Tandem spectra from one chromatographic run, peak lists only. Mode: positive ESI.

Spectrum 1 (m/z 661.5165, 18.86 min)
123.1159:337 149.1348:325 291.1780:343 439.2047:505 521.4573:999 607.3738:343 657.6005:319 658.4133:314 659.4697:319 659.5395:517

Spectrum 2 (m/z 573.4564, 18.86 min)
99.0795:808 125.1359:749 129.9865:720 249.1952:690 373.7069:778 389.2297:999 404.2950:764 441.3261:984 533.2791:764 571.3295:896

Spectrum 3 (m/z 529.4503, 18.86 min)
217.1030:867 282.2713:676 326.1581:676 430.9272:720 463.1381:852 479.5830:837 487.2812:691 488.2823:926 492.8270:808 517.1870:999

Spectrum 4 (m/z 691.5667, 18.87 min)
133.9852:712 144.8949:999 215.1416:767 244.1687:712 294.1228:671 339.2806:712 467.2887:684 497.3523:876 526.4883:752 689.4311:931

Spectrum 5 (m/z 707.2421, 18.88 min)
175.1216:124 339.1779:117 360.2373:135 431.0814:159 682.4745:168 703.4863:119 704.4478:184 704.8878:121 705.4752:999 705.5696:180

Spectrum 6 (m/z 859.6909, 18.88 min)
293.1985:39 389.7691:43 415.1878:36 441.2961:999 442.2970:446 443.3031:50 470.2921:39 805.6859:38 856.3052:38 857.1856:49

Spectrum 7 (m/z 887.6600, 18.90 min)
441.2920:608 442.2963:269 469.3277:447 470.2975:261 631.3213:999 632.3275:530 645.3420:764 659.3639:864 660.3651:317 883.6119:317

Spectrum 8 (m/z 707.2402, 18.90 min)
57.0307:101 96.0405:114 147.0954:97 244.1658:103 262.1333:116 287.1372:129 452.2214:116 542.3245:108 705.3776:125 705.4672:999

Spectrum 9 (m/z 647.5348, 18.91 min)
191.1761:399 217.1037:999 313.0510:337 404.3190:317 415.3017:351 505.1639:331 577.4679:379 641.2726:324 644.9115:331 645.4009:579

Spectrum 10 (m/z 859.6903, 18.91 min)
273.1541:45 315.1612:75 350.4199:47 440.8789:52 441.2953:999 442.2983:259 443.3047:59 707.9194:47 856.1923:60 857.5226:53

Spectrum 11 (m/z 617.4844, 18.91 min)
174.0909:731 175.1349:658 200.0664:573 217.1032:585 290.2211:597 427.1964:658 475.7812:707 527.7545:646 615.4423:901 615.5748:999

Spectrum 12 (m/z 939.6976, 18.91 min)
103.8890:732 173.0777:569 281.1656:569 315.1003:662 354.2153:639 384.3153:662 835.7673:593 935.6315:627 937.6842:999 937.8050:627

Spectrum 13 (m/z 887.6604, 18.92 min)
109.0307:195 262.1819:199 441.2944:293 442.2927:250 597.2802:258 631.3286:999 645.3418:422 659.2847:207 842.5251:222 871.5924:199

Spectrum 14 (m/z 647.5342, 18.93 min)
137.0670:333 181.0953:314 185.1296:321 217.1056:999 443.1346:321 512.1036:345 525.3529:345 577.4710:395 612.9167:339 637.3683:376

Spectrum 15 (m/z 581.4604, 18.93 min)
196.1756:597 223.1339:762 335.8842:556 371.2244:546 381.2688:999 396.2684:814 412.1325:515 561.5178:556 571.3844:525 579.3809:731

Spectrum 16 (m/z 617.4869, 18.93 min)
157.1461:703 173.0791:999 199.1359:527 217.1092:933 342.0731:593 531.4237:571 575.7170:636 614.3642:538 615.1431:768 615.5656:725

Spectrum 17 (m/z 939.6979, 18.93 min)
199.1275:790 294.1951:918 327.2988:838 385.1823:741 429.0046:999 560.5090:805 698.3785:741 701.5009:773 878.0204:822 937.5232:870

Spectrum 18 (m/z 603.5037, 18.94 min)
173.0783:999 179.1082:428 245.1078:437 381.2085:419 455.2673:820 456.3365:419 486.2576:517 510.4790:419 539.1502:419 601.4126:401

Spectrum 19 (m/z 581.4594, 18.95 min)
174.0822:420 209.1165:621 227.8118:562 343.2191:621 395.2756:999 409.2588:605 410.2415:588 423.2819:470 543.4353:420 579.5480:672

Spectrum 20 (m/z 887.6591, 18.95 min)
128.0606:350 288.7183:333 441.2877:494 448.2189:310 455.2717:522 469.3335:723 631.3217:999 645.3509:413 659.3601:585 661.3719:362

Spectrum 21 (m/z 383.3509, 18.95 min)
183.8916:676 291.3484:793 293.9530:764 321.2424:705 332.2505:808 336.2712:705 366.9516:661 374.1194:661 379.2335:779 381.3025:999

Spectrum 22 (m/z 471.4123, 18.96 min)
129.9867:460 133.1002:470 258.1949:548 260.2425:470 335.1845:470 427.9750:500 452.4678:489 468.2945:470 469.1806:500 469.3278:999

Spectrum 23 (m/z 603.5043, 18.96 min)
173.0756:999 173.0840:370 174.0781:480 305.2483:383 320.1197:376 407.3710:331 517.5139:344 541.3619:331 564.3893:337 600.5118:396

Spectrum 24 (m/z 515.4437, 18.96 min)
107.9674:864 136.0299:762 164.1535:880 233.0261:796 293.7210:999 348.9133:762 427.0944:914 438.3635:830 457.3054:813 471.1571:813

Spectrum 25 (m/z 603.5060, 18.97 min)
173.0798:999 182.2006:427 208.0983:512 271.1518:410 330.2437:487 352.2895:418 403.2439:410 503.1570:444 584.4366:444 601.4751:786

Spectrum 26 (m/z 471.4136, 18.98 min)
163.1503:529 170.8840:510 171.2094:500 173.1419:539 363.3158:558 452.4380:784 455.3255:519 469.2902:656 469.3278:999 469.3831:549

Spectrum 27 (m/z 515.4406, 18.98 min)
151.1200:495 152.1469:515 258.2748:505 413.2932:534 476.4074:515 477.3027:435 499.2418:505 506.7226:455 509.9624:435 513.3963:999

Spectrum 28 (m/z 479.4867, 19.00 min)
184.0825:134 195.0986:112 321.3269:394 322.3252:220 421.3634:207 441.2961:519 442.3028:198 461.4255:999 462.4319:563 463.4268:121

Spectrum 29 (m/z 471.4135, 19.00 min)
119.0821:517 144.9577:411 169.0756:347 197.1164:340 265.9565:312 331.1234:404 351.1589:326 452.3918:347 469.3211:999 469.3749:617

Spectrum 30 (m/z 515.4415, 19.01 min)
129.9890:416 177.1084:460 243.9457:389 252.8821:433 262.3080:389 358.9968:407 365.1926:460 483.3223:416 498.3932:424 513.3987:999

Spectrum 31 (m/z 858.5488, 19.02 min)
200.1241:41 439.2792:51 441.2973:999 442.3000:360 443.3057:122 564.4036:41 809.4258:41 855.8056:69 856.2172:71 856.5668:61

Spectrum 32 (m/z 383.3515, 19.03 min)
242.1150:813 248.0691:758 302.7914:832 307.8268:999 317.9477:980 339.1973:758 352.6857:925 362.2848:980 381.1544:832 381.2011:832

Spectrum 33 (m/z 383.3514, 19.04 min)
132.0779:808 149.0499:690 172.1167:749 291.8783:690 309.0359:705 313.9817:661 343.9788:867 357.9600:720 377.6767:720 381.3121:999

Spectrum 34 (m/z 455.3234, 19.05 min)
126.0798:567 152.1124:703 187.0899:703 273.0229:555 291.1851:555 293.0015:617 329.1304:592 387.8939:555 413.2646:691 438.4043:999

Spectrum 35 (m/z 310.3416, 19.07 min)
50.9654:92 100.1126:106 142.1227:138 170.1626:178 198.1881:108 226.2152:140 251.2769:94 264.9125:106 268.3002:999 269.3067:206

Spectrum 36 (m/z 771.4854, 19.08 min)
220.1032:453 339.2937:415 349.2744:438 353.1907:484 441.3016:584 509.2513:453 616.3470:438 721.8796:999 722.3784:814 722.8849:738

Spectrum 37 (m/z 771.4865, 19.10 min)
339.2829:539 341.1986:356 714.4500:287 721.8798:999 722.3847:890 723.3873:341 750.7110:341 760.9109:648 768.5244:366 769.5537:316

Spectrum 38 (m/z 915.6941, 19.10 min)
251.2360:545 325.1463:567 394.2115:545 441.2974:999 645.3465:783 911.5812:726 912.7729:669 913.6011:896 913.7168:579 913.8502:602

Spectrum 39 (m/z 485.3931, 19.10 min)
109.0996:223 122.0608:232 219.9832:183 264.2943:219 266.9931:187 302.9060:183 346.1349:191 441.2990:999 442.2996:629 483.3076:227

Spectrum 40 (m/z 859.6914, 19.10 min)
200.1295:47 217.1028:69 315.1575:70 441.2955:999 442.3007:296 443.3075:71 855.5702:49 856.2244:104 857.2202:83 858.1829:62

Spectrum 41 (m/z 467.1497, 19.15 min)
50.0278:361 122.9727:417 148.1234:396 317.2137:437 370.9466:389 410.1234:382 449.3849:763 464.3564:444 465.3228:444 465.3763:999

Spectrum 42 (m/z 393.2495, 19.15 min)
134.1055:853 197.0605:835 212.1170:817 220.0184:908 220.1395:817 220.7452:817 272.2871:944 323.2826:999 350.9127:817 391.1665:944

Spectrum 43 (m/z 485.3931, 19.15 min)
141.0238:107 316.1512:107 316.1830:107 359.2004:107 367.2873:107 441.2982:999 442.3000:550 444.3156:114 473.2549:112 482.2755:129

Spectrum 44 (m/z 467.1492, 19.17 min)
122.0956:551 179.1000:490 195.0981:510 229.1772:500 239.1415:490 331.0953:551 410.1790:520 416.7673:540 465.3239:999 465.3733:958

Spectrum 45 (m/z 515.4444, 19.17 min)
259.1292:267 262.1333:212 290.1839:207 291.1476:207 424.2932:235 429.3382:263 430.2501:249 494.0252:212 512.3920:396 513.4047:999

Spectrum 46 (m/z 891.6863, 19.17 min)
299.2595:99 441.2941:177 455.2757:75 456.3140:91 457.2923:999 458.2953:430 469.3316:124 470.3329:84 888.5756:123 889.5532:93

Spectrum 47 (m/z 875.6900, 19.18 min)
217.1028:209 441.2974:999 442.3025:338 455.2742:209 455.3127:194 456.2800:93 457.2921:528 458.2940:172 461.4233:180 873.8406:149

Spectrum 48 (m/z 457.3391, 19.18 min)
159.0384:153 170.1250:83 238.0011:82 281.1935:132 299.2534:204 321.2350:255 415.1509:89 455.2759:999 455.3094:820 455.4411:136

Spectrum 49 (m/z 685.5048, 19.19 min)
128.9494:432 189.0221:491 211.0542:457 267.1127:669 377.3083:999 445.2863:457 475.3822:542 531.3571:491 574.9387:440 683.4235:957

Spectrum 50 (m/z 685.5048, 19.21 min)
66.0684:520 187.0085:550 213.0544:540 217.1068:642 263.0757:571 467.3118:530 642.5399:591 683.4156:999 683.5513:795 683.5944:836

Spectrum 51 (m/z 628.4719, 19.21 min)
188.1042:535 210.9997:482 256.0187:473 318.2780:786 332.2918:705 359.3589:455 441.2881:937 624.6289:999 625.6414:624 626.4185:687

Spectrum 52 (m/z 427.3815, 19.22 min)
155.1096:546 170.9883:523 201.0195:581 241.1097:546 257.1057:697 277.1329:534 385.1868:871 385.2399:999 404.1480:616 408.3822:604

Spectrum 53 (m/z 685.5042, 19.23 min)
149.1278:461 298.2956:435 347.2276:427 353.3961:401 491.4151:401 494.0791:461 606.8815:401 638.4697:393 669.1693:418 683.4211:999

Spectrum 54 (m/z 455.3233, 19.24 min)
172.1195:626 236.1322:666 316.2784:626 371.1496:919 420.3960:692 438.3551:639 438.4199:732 440.7126:653 453.2701:999 453.3240:666

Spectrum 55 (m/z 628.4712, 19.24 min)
173.0819:710 207.1004:546 241.8765:577 340.3546:484 387.2360:669 516.2424:546 624.6084:525 624.6434:721 625.4408:556 625.6334:999

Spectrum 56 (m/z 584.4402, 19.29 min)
151.1497:792 174.0968:792 200.0897:792 283.2430:999 371.8293:810 382.1272:895 408.2560:792 419.2836:913 447.3860:948 538.9439:844

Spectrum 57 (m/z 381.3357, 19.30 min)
127.0333:869 172.1166:925 175.1324:869 238.7263:999 243.9358:851 254.0064:869 295.1584:832 315.2241:962 341.3592:851 364.8078:888

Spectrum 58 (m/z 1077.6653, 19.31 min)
319.9768:500 381.3016:615 441.2929:999 461.0378:638 675.4022:778 720.4346:511 821.4512:592 892.5398:638 939.5871:592 1075.8292:511

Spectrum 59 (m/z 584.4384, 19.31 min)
155.0994:615 184.9833:653 199.1105:717 310.3106:641 440.9209:666 518.1427:705 581.4026:871 581.9300:679 582.2663:666 582.4010:999

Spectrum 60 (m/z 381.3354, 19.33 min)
202.7727:598 239.2188:354 258.9566:385 269.2576:346 271.3288:362 284.3521:378 287.2456:378 379.1664:519 379.2102:999 379.3342:354

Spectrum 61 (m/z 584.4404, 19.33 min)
412.9413:742 462.9333:685 529.4256:699 548.3628:728 549.4661:671 550.7703:756 570.3244:699 576.9550:827 581.8826:999 582.5616:699

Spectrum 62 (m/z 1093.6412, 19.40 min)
117.9922:788 377.3215:846 499.3622:980 567.4908:846 588.3311:807 627.5441:884 703.4589:999 841.6079:788 973.6775:903 1088.5983:903

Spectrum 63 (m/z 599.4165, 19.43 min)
164.9830:229 274.1155:216 311.3105:216 355.3025:216 401.2299:999 402.2239:631 405.2184:351 529.3943:241 596.4314:618 597.5143:487

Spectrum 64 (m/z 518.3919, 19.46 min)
107.0920:314 188.1008:277 217.1030:361 244.9405:267 367.1716:272 477.2985:288 507.3397:272 507.8688:267 515.3482:999 516.3569:445

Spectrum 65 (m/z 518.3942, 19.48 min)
166.0893:281 217.0964:281 281.0457:281 371.1699:287 381.0646:316 475.2695:339 515.3583:999 516.1378:339 516.3488:901 516.3894:379

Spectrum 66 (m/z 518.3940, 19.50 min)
95.0873:406 166.0920:453 197.1553:359 296.1237:375 399.2692:359 437.2306:375 478.3119:336 515.3619:562 515.4078:999 516.3580:796

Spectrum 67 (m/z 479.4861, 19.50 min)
156.0777:169 182.0877:154 321.3252:465 322.3262:151 421.3597:380 441.2952:356 461.4280:999 461.4839:154 462.4261:413 477.3117:269

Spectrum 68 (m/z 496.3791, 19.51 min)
205.0890:608 226.9624:716 345.2129:635 391.0835:999 393.9659:648 413.2688:635 426.9133:662 477.4983:702 493.4200:621 493.8445:675

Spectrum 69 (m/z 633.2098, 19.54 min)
173.0753:578 217.1149:518 241.1780:662 286.0197:505 345.1767:578 408.0228:542 463.4098:602 466.2890:554 629.6208:662 631.4356:999

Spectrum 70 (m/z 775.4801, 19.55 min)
394.2517:386 407.1837:393 413.1043:358 420.1973:358 441.2997:758 442.3030:530 613.2197:358 735.4728:393 773.4416:999 773.6590:345

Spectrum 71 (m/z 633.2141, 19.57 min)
280.1499:126 299.9417:126 305.1968:126 310.3117:148 458.9181:134 535.7976:157 615.5034:162 627.9542:140 630.2304:154 631.4338:999

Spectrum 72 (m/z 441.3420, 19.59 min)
126.0976:341 161.0196:341 250.1268:408 273.0924:516 371.1673:433 394.3853:375 401.0971:358 421.3598:999 438.2426:350 439.4036:491

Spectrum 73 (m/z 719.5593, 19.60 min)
123.1140:999 234.9930:614 292.1033:614 311.8698:710 495.2665:819 549.3892:698 663.4522:831 710.1525:674 717.4361:927 717.6537:963

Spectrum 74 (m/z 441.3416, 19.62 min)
311.1983:472 315.1583:629 385.1958:527 390.1942:518 421.3652:999 438.2276:555 438.4091:601 439.2927:925 439.3316:870 439.3770:749

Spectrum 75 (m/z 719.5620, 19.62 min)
224.1704:536 390.9966:500 399.1933:555 420.7139:490 442.3012:527 495.2630:767 575.5002:934 576.4987:592 716.5129:518 719.5721:999

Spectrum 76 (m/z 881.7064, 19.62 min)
128.1551:66 129.9875:58 154.0553:58 155.0127:65 217.1063:999 265.9723:58 386.1750:61 470.3102:77 478.3507:66 580.9003:61

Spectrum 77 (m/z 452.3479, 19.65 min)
133.9878:728 178.9271:714 219.1128:856 264.0188:714 315.1537:685 332.1741:742 384.1987:685 398.3668:785 432.8221:700 441.8411:999

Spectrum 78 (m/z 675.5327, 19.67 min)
97.0752:738 103.9765:680 220.2132:709 233.1871:796 241.1064:680 334.6527:897 440.2781:897 536.4729:999 671.5500:724 673.5711:970

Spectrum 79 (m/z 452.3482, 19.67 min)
160.9285:912 173.0817:824 179.1030:754 313.1608:877 347.1089:859 347.1756:754 371.1726:859 381.3000:999 385.2920:929 441.8204:999

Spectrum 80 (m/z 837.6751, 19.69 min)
132.1077:129 156.1870:146 173.0770:999 174.0772:167 175.1272:178 217.0993:132 226.9502:138 277.1357:129 364.2759:135 441.3062:198

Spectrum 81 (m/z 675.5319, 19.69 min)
136.1140:823 272.1127:676 304.9802:690 390.3043:661 424.2524:896 480.3464:779 496.3285:749 617.3938:793 636.4440:676 657.6456:999

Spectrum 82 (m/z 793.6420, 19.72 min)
123.1139:758 228.1123:632 231.1977:644 233.9171:670 262.1080:771 267.8813:594 322.2884:733 720.0082:683 791.4417:999 791.7310:771

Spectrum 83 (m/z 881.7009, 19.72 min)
51.0265:54 158.9627:51 217.1042:999 218.1093:111 226.9473:45 265.9596:45 580.2774:46 744.0938:47 799.4523:47 800.3867:51

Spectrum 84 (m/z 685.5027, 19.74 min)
134.9965:659 186.1194:616 217.1055:786 243.9411:553 283.2657:616 383.2359:563 429.0955:563 662.4213:563 683.4121:776 683.5842:999

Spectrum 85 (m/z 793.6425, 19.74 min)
126.8495:687 136.1138:562 519.3172:583 535.3401:739 605.8032:562 619.4086:572 737.6472:583 789.5563:624 789.9218:551 791.7285:999

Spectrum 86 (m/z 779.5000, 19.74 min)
118.1235:563 265.9498:543 537.4902:796 729.8823:921 745.4243:514 775.4454:999 777.3810:534 777.5042:553 777.5650:688 779.5107:679

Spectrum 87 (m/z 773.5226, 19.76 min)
129.9844:516 153.0541:466 223.1229:425 226.9521:999 265.9648:666 325.1422:416 405.2274:583 441.2994:491 589.3278:575 770.7509:466

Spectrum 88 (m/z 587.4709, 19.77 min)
152.1444:644 162.1224:789 173.0764:999 173.0974:644 174.1096:710 302.2305:644 517.6994:697 584.3635:658 585.3825:684 585.4449:828

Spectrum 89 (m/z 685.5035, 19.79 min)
164.0083:777 229.0904:809 265.9711:999 305.9895:904 516.3694:793 549.0999:761 564.7869:745 681.6973:761 682.4717:935 683.1322:777

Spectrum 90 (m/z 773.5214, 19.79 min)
158.9622:999 226.9498:695 299.0698:539 311.9366:598 399.3332:578 430.9188:529 442.3020:578 498.8987:725 639.8840:539 771.4252:588

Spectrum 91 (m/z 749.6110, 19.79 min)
109.0995:445 158.9750:478 217.1085:588 226.9547:420 315.1505:411 335.2467:428 672.4482:495 682.8513:411 709.3727:999 747.4716:671

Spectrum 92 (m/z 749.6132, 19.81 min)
69.0025:620 148.9409:594 167.1079:658 394.0772:759 433.3324:607 478.2083:797 709.3771:999 710.3937:860 745.5505:987 745.8658:607

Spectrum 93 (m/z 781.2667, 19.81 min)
158.9655:760 401.9427:777 621.8342:478 659.3629:521 694.3886:657 730.9018:495 778.5205:615 779.4233:999 779.5094:888 781.2779:597

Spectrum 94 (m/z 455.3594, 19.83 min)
129.9893:740 145.1089:999 202.1219:777 277.0770:777 404.8692:777 411.3019:703 448.3127:740 452.3207:796 452.7949:869 453.2284:777

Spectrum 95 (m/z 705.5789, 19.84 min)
202.0738:425 226.9542:999 300.9594:574 359.1257:440 362.9219:648 365.0221:395 430.9092:544 703.4521:671 703.5162:559 703.5975:418

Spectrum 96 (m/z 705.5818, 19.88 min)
158.9657:418 226.9537:999 228.8917:322 265.9664:508 320.1984:339 430.9069:367 643.5293:299 702.4681:367 703.4567:626 703.5724:373

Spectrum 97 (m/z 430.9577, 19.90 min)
127.1458:52 158.9629:75 226.7439:48 226.9504:999 294.9385:79 329.2503:56 371.1555:101 375.3180:51 429.2116:52 429.3194:89

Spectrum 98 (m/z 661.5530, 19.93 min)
109.1016:730 270.9780:825 285.2425:745 305.1546:904 369.2315:825 420.8647:682 439.2227:809 441.2981:999 478.4126:809 521.4590:888

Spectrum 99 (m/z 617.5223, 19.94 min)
129.9823:684 189.0007:684 200.1233:933 218.9129:762 226.9508:999 276.0770:802 286.9947:881 436.3951:684 547.4261:815 566.8853:762

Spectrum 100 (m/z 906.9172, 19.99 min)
158.9660:128 226.9516:999 245.0907:101 362.9218:208 430.9099:234 498.9029:138 566.8871:108 702.8658:229 770.8473:296 838.8411:99

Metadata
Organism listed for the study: Microbial and fungal isolates from lichen
Acquired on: maXis
Material: agar culture extract
Project: Lichen isolates
